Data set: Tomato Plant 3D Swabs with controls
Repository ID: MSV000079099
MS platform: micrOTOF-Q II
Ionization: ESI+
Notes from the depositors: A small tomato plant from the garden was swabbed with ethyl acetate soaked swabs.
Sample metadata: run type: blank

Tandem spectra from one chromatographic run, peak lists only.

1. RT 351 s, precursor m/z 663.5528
+++ [30-100%]: 663.5546
+ [0-10%]: 226.9500, 334.2022, 394.2266, 436.2543, 437.2277, 438.2479, 492.3338, 506.3627, 550.3667, 552.3393, 661.5108

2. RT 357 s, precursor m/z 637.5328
+++ [30-100%]: 635.4470, 637.5396
+ [0-10%]: 226.9531, 409.1747, 522.3090, 523.3278, 524.3214, 634.4568

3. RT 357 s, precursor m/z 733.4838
+++ [30-100%]: 561.3390, 673.4631, 733.4883
++ [10-30%]: 207.1017, 279.0920, 617.4122, 621.3668, 674.4597, 730.5286, 731.5469
+ [0-10%]: 233.0786, 235.0918, 251.0989, 261.0772, 280.0943, 297.0992, 335.2105, 353.1630, 432.1909, 449.2119, 506.2742, 562.3434

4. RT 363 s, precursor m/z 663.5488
+++ [30-100%]: 663.5516
+ [0-10%]: 381.3172, 420.3283, 421.3001, 439.2127, 550.3709

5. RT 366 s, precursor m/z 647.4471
+++ [30-100%]: 647.4487
++ [10-30%]: 535.3282, 536.3286, 537.3340
+ [0-10%]: 213.0762, 249.1111, 304.1537, 365.1979, 391.2766, 405.1766, 407.2034, 423.1965, 424.1939, 425.2275, 477.3147, 480.2532, 538.3219, 589.4447, 590.4585, 591.3918, 592.3771, 645.4860

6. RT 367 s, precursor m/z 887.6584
+++ [30-100%]: 775.5307, 887.6579
++ [10-30%]: 533.2710, 551.2877, 645.3948, 663.4086
+ [0-10%]: 301.1674, 335.2252, 391.2824, 421.1634, 433.2281, 519.3589, 573.3658, 575.4400, 603.4048, 646.4089, 664.4269, 776.5397, 777.5316, 883.6705, 885.6417, 886.1082

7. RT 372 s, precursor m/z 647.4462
+++ [30-100%]: 647.4495
++ [10-30%]: 474.3076, 475.3032, 535.3187
+ [0-10%]: 211.0643, 212.0679, 335.1877, 363.1867, 536.3268, 587.4467, 589.4235, 609.4798, 645.4933

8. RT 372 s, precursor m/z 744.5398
+++ [30-100%]: 251.0935, 572.3903, 684.5243, 744.5415
++ [10-30%]: 290.1374, 348.1400, 403.2386, 460.2629, 520.2823, 573.4029, 575.3519, 632.4183, 685.5214, 687.4728, 742.5300
+ [0-10%]: 233.0960, 262.1438, 269.1209, 308.1570, 518.2802, 630.4042, 686.5217

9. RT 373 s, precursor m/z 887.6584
+++ [30-100%]: 775.5255, 887.6658
++ [10-30%]: 335.2183, 439.1573, 533.2689, 589.3281, 645.3990, 663.4103, 664.4055, 776.5375
+ [0-10%]: 274.3396, 391.2837, 421.1496, 443.2869, 551.2828, 576.4407, 646.3959, 665.4219, 701.4603, 777.5518, 832.5873, 885.6771

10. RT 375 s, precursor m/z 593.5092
+++ [30-100%]: 593.5101
+ [0-10%]: 570.0363, 590.4160

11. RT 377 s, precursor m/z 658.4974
+++ [30-100%]: 225.0792, 377.1942, 489.3145, 549.3405, 601.4442, 658.5025
++ [10-30%]: 207.0683, 546.3740, 547.3740, 602.4446
+ [0-10%]: 161.0591, 179.0750, 189.0541, 243.0867, 322.1241, 434.2518, 437.2157, 490.3272, 544.3591, 550.3425, 591.4872, 656.4827

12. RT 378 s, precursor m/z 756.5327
+++ [30-100%]: 320.1509, 472.2679, 584.3961, 696.5187, 753.4674, 754.4659, 756.5419
++ [10-30%]: 246.1513, 256.1340, 274.1519, 302.1429, 321.1559, 473.2669, 535.3343, 585.3972, 631.4572, 632.4702, 644.4215, 645.4200, 647.4436, 697.5216
+ [0-10%]: 292.1595

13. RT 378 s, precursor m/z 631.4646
+++ [30-100%]: 233.0779, 631.4680
+ [0-10%]: 226.9650, 629.5092

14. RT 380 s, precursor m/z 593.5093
+++ [30-100%]: 593.5095
+ [0-10%]: 591.4815

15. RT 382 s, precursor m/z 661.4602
+++ [30-100%]: 661.4645
++ [10-30%]: 489.3199, 549.3348, 601.4288
+ [0-10%]: 149.1389, 179.0688, 207.0683, 225.0816, 375.2054, 377.1973, 437.2138, 438.2241, 490.3223, 491.3073, 550.3391, 551.3597, 552.8476, 591.4845, 602.4434, 603.4429, 658.5072, 658.9935

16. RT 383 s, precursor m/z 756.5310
+++ [30-100%]: 150.1279, 647.4416, 753.4695, 754.4716, 756.5321
++ [10-30%]: 246.1510, 320.1485, 472.2699, 535.3293, 584.3922, 644.4064, 696.5121
+ [0-10%]: 136.1166, 256.1361, 274.1482, 360.1454, 473.2785, 501.3163, 502.3187, 536.3164, 648.4464, 697.5141

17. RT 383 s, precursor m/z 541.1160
+++ [30-100%]: 541.1155
+ [0-10%]: 435.3369, 538.5264

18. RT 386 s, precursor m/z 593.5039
+++ [30-100%]: 593.5087
++ [10-30%]: 593.9213

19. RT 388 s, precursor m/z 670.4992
+++ [30-100%]: 558.3789, 670.5026
++ [10-30%]: 446.2492, 559.3783
+ [0-10%]: 301.1590, 319.1870, 334.1238, 335.1263, 345.2271, 359.2227, 429.2344, 447.2580, 469.4009, 560.3847, 631.4686, 632.4483, 666.5299, 667.1224, 667.6290

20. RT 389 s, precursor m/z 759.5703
+++ [30-100%]: 647.4425, 759.5701
++ [10-30%]: 535.3147, 756.5213, 757.0185, 757.5524
+ [0-10%]: 317.6856, 401.2272, 402.2214, 405.1893, 423.1995, 446.2969, 472.2641, 473.2672, 517.3146, 536.3287, 648.4446, 649.4581, 758.0253

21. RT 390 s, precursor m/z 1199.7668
+++ [30-100%]: 1199.7776
++ [10-30%]: 1197.7679
+ [0-10%]: 219.1756, 899.6381, 922.6198, 1164.3530, 1164.8936

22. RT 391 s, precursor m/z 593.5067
+++ [30-100%]: 593.5094
+ [0-10%]: 590.4449, 591.4280

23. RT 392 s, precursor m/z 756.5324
+++ [30-100%]: 756.5377
++ [10-30%]: 535.3314, 647.4366, 648.4506, 754.7639

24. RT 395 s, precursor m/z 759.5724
+++ [30-100%]: 647.4385, 757.5707, 759.5766
++ [10-30%]: 376.2454, 535.3173, 536.3288, 646.4363, 648.4564, 756.5340
+ [0-10%]: 226.9525, 420.2575, 423.2059, 431.2436, 515.3748, 516.3567, 562.4405, 645.4330, 691.6255, 757.0454

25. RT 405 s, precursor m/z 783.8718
+++ [30-100%]: 783.8755
+ [0-10%]: 466.2917, 496.3294, 612.9413, 718.5504, 747.4221, 775.5304, 779.9357, 780.2142, 780.5885, 781.1251

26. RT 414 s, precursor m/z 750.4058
+++ [30-100%]: 693.3463, 709.3798, 710.3842, 711.3793
++ [10-30%]: 694.3566, 695.3477, 712.3847
+ [0-10%]: 331.1461, 431.1309, 441.2871, 487.1663, 489.1703, 492.9307, 631.4236, 653.3105, 654.3187, 677.3263, 696.3387, 713.3849

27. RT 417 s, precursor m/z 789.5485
+++ [30-100%]: 279.0885, 789.5425
++ [10-30%]: 261.0732, 297.0976, 505.2733, 617.4024, 618.4050, 677.4299, 678.4150, 729.5254, 730.5258, 786.5721, 787.5872
+ [0-10%]: 233.0759, 235.0978, 280.0923, 393.1561, 561.3345, 619.4039, 674.4619, 675.4631, 731.5356

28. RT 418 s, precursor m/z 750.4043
+++ [30-100%]: 709.3804, 710.3820, 711.3806
++ [10-30%]: 693.3463, 695.3570, 712.3789
+ [0-10%]: 331.1478, 401.2949, 431.1172, 471.1433, 487.1805, 521.2080, 631.4280, 653.3116, 679.6199, 694.3513, 696.3551, 713.3816

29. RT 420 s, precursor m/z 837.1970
+++ [30-100%]: 837.1964
++ [10-30%]: 285.0092, 299.0612, 355.0628
+ [0-10%]: 226.9533, 239.1044, 281.0590, 341.0324, 346.9739, 356.0523, 359.0318, 401.9791, 417.0270, 472.9299, 497.3620, 802.4589

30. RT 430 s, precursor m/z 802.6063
+++ [30-100%]: 734.6252, 735.6319, 799.5927, 800.5864
++ [10-30%]: 418.2521, 420.2614, 546.1376, 659.5462, 670.9730, 697.1390, 733.6137, 736.6368, 798.6016
+ [0-10%]: 226.9549, 419.2580, 623.5568, 678.5861, 707.5120

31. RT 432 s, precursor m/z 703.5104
+++ [30-100%]: 703.5138
++ [10-30%]: 479.2590, 591.3919, 592.3867
+ [0-10%]: 286.1481, 304.1555, 305.1591, 322.1690, 361.2308, 367.1422, 368.1695, 405.1807, 434.2999, 461.2476, 462.2903, 480.2489, 481.2870, 517.3099, 535.3347, 593.3962, 647.4512, 701.5613

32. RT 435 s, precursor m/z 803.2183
+++ [30-100%]: 803.2195
+ [0-10%]: 362.9292, 380.2599, 734.6299, 735.6159, 743.6276, 799.5837, 799.9019, 800.5957, 800.7626, 801.4600, 801.6246

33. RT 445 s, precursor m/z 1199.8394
+++ [30-100%]: 537.3959, 685.4368
++ [10-30%]: 538.4014, 539.3977, 686.4397
+ [0-10%]: 687.4416

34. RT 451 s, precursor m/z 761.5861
+++ [30-100%]: 761.5880
++ [10-30%]: 505.3446
+ [0-10%]: 506.3513, 573.5026, 759.5571

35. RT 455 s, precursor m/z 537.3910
+++ [30-100%]: 537.3934
++ [10-30%]: 537.2733

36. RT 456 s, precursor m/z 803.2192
+++ [30-100%]: 803.2202
+ [0-10%]: 226.9524, 525.3653, 664.4404, 782.5931, 798.7969, 799.4235, 799.8693, 800.1612, 800.5771, 801.0510, 801.6354

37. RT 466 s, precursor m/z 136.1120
+++ [30-100%]: 121.0884, 136.1108
++ [10-30%]: 120.0799
+ [0-10%]: 122.0933, 134.0965

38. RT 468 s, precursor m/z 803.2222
+++ [30-100%]: 803.2183
+ [0-10%]: 699.9578, 798.6086, 798.8517, 799.5972, 800.6396, 801.5775

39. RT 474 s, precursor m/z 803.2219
+++ [30-100%]: 803.2227
+ [0-10%]: 226.9490

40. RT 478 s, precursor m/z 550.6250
+++ [30-100%]: 550.6309
+ [0-10%]: 298.3480

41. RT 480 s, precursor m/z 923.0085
+++ [30-100%]: 320.9193, 321.9265, 339.9453, 565.9687, 677.9780, 789.9973, 923.0131
++ [10-30%]: 154.9867, 341.9386, 411.9315, 453.9543, 614.4404, 657.9577, 675.9658

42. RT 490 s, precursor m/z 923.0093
+++ [30-100%]: 677.9835, 789.9963, 923.0179
++ [10-30%]: 189.9430, 247.9359, 250.9057, 321.9340, 431.9450, 433.9352, 441.9857, 451.9561, 453.9543, 545.9468, 576.6296, 657.9793, 790.9835, 919.6494
+ [0-10%]: 259.9602, 675.9604, 678.9703

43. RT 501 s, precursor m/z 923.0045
+++ [30-100%]: 321.9226, 677.9760, 789.9792, 923.0093
++ [10-30%]: 250.9301, 340.9406, 433.9361, 453.9479, 565.9673, 657.9702, 679.9761, 869.8183, 916.9183

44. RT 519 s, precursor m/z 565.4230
+++ [30-100%]: 226.9529, 565.4244
++ [10-30%]: 158.9669
+ [0-10%]: 226.8725, 290.9220, 291.9056, 562.3544

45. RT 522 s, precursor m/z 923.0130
+++ [30-100%]: 321.9267, 565.9630, 677.9752, 789.9884, 923.0121
++ [10-30%]: 250.9202, 319.9300, 341.9358, 363.9384, 431.9371, 433.9415, 453.9473, 545.9542, 566.9551, 583.9688, 657.9647, 678.9852, 790.9838
+ [0-10%]: 299.9256, 339.9403, 411.9365, 432.9447

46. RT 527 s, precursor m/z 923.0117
+++ [30-100%]: 677.9733, 789.9892, 923.0104
++ [10-30%]: 321.9303, 341.9379, 433.9413, 453.9496, 565.9647, 566.9484, 657.9649, 790.9883
+ [0-10%]: 249.9337, 319.9265, 337.9377, 339.9402, 431.9382, 451.9671, 454.9473, 543.9659, 545.9510, 563.9638, 675.9749

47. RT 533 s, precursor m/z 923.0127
+++ [30-100%]: 565.9556, 677.9707, 789.9852, 923.0039
++ [10-30%]: 319.9269, 321.9244, 339.9438, 433.9409, 451.9478, 453.9419, 454.9351, 545.9483, 675.9683, 678.9732, 790.9843
+ [0-10%]: 247.9291, 342.9186, 431.9456, 543.9559, 563.9680, 566.9538, 657.9681

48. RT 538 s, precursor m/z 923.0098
+++ [30-100%]: 565.9597, 677.9794, 789.9897, 923.0125
++ [10-30%]: 247.9365, 319.9364, 321.9292, 339.9422, 341.9370, 453.9504, 543.9602, 545.9519, 657.9717, 678.9697
+ [0-10%]: 250.9113, 320.9284, 433.9439, 451.9492, 454.9299, 544.9621, 566.9602, 791.0020

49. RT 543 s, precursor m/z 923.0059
+++ [30-100%]: 565.9613, 677.9781, 789.9889, 923.0120
++ [10-30%]: 319.9333, 321.9287, 339.9417, 341.9337, 433.9411, 453.9449, 545.9533, 566.9514, 678.9711, 790.9927
+ [0-10%]: 248.9192, 431.9439, 451.9563, 454.9353, 543.9586, 563.9670, 657.9742, 807.9940

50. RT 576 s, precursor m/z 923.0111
+++ [30-100%]: 565.9605, 677.9760, 789.9902, 923.0123
++ [10-30%]: 321.9306, 433.9444, 453.9501, 545.9506, 678.9761, 790.9919
+ [0-10%]: 247.9374, 250.9168, 299.9326, 319.9342, 341.9387, 431.9470, 451.9484, 454.9354, 543.9601, 563.9653, 657.9716, 675.9788

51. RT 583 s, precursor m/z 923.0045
+++ [30-100%]: 565.9668, 677.9775, 789.9890, 923.0133
++ [10-30%]: 321.9329, 433.9455, 451.9495, 453.9464, 543.9564, 545.9575, 566.9515, 657.9712, 678.9719, 790.9855
+ [0-10%]: 250.9126, 299.9312, 319.9355, 341.9323, 342.9221, 431.9486, 563.9663, 675.9818

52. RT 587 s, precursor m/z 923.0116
+++ [30-100%]: 565.9573, 677.9736, 789.9880, 923.0127
++ [10-30%]: 299.9237, 319.9344, 321.9305, 341.9298, 433.9372, 453.9464, 543.9505, 545.9529, 566.9541, 657.9639, 675.9747, 678.9703, 790.9852
+ [0-10%]: 250.9132, 339.9383, 454.9329, 563.9612, 807.9998

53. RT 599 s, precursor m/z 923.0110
+++ [30-100%]: 565.9609, 677.9747, 789.9891, 923.0093
++ [10-30%]: 321.9299, 341.9329, 342.9180, 433.9424, 453.9492, 545.9552, 566.9614, 657.9665, 678.9733, 790.9854
+ [0-10%]: 250.9121, 319.9362, 339.9390, 451.9493, 454.9348, 543.9577, 563.9620, 675.9828
